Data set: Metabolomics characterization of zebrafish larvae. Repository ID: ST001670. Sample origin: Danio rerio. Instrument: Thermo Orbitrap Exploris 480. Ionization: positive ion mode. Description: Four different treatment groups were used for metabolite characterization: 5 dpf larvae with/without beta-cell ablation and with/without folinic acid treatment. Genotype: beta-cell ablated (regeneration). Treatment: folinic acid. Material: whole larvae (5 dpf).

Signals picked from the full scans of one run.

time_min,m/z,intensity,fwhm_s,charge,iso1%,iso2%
6.34,251.106,1.6e5,4,-,-,-
6.34,199.144,1.3e5,4,-,-,-
6.34,205.041,9.7e4,4,-,-,-
6.35,389.149,4.6e5,5,1,17,-
6.35,188.128,4.4e5,14,1,11,-
6.35,315.127,2.5e5,3,-,-,-
6.35,258.169,1.1e5,13,-,-,-
6.35,361.152,1.1e5,4,-,-,-
6.35,411.131,8.6e4,5,-,-,-
6.36,363.166,8.0e5,5,1,19,-
6.36,253.118,7.3e5,9,-,-,-
6.36,828.551,6.2e5,13,-,-,-
6.36,174.185,3.3e5,3,-,-,-
6.36,403.198,3.1e5,5,-,-,-
6.36,546.488,2.7e5,8,1,36,-
6.36,210.134,2.6e5,11,-,-,-
6.36,280.129,2.5e5,4,-,-,-
6.36,290.171,1.1e5,9,-,-,-
6.36,304.212,1.1e5,7,-,-,-
6.36,219.134,1.0e5,7,-,-,-
6.36,804.552,9.7e4,8,-,-,-
6.36,347.268,9.1e4,11,-,-,-
6.36,854.567,8.8e4,13,-,-,-
6.37,276.070,2.6e5,9,-,-,-
6.37,270.120,2.4e5,7,-,-,-
6.37,283.129,2.1e5,3,-,-,-
6.37,337.143,1.8e5,37,-,-,-
6.37,305.113,1.3e5,5,-,-,-
6.37,156.636,1.3e5,3,-,-,-
6.37,410.129,1.1e5,16,-,-,-
6.37,364.143,9.6e4,24,-,-,-
6.37,558.329,8.1e4,15,-,-,-
6.38,258.124,7.7e5,3,1,10,-
6.38,245.092,3.7e5,4,1,12,108
6.38,307.096,1.1e5,8,-,-,-
6.38,429.100,9.8e4,12,-,-,-
6.38,159.092,9.7e4,5,-,-,-
6.38,199.037,9.0e4,5,-,-,-
6.39,229.111,5.1e5,4,-,-,-
6.39,345.192,1.7e5,3,-,-,-
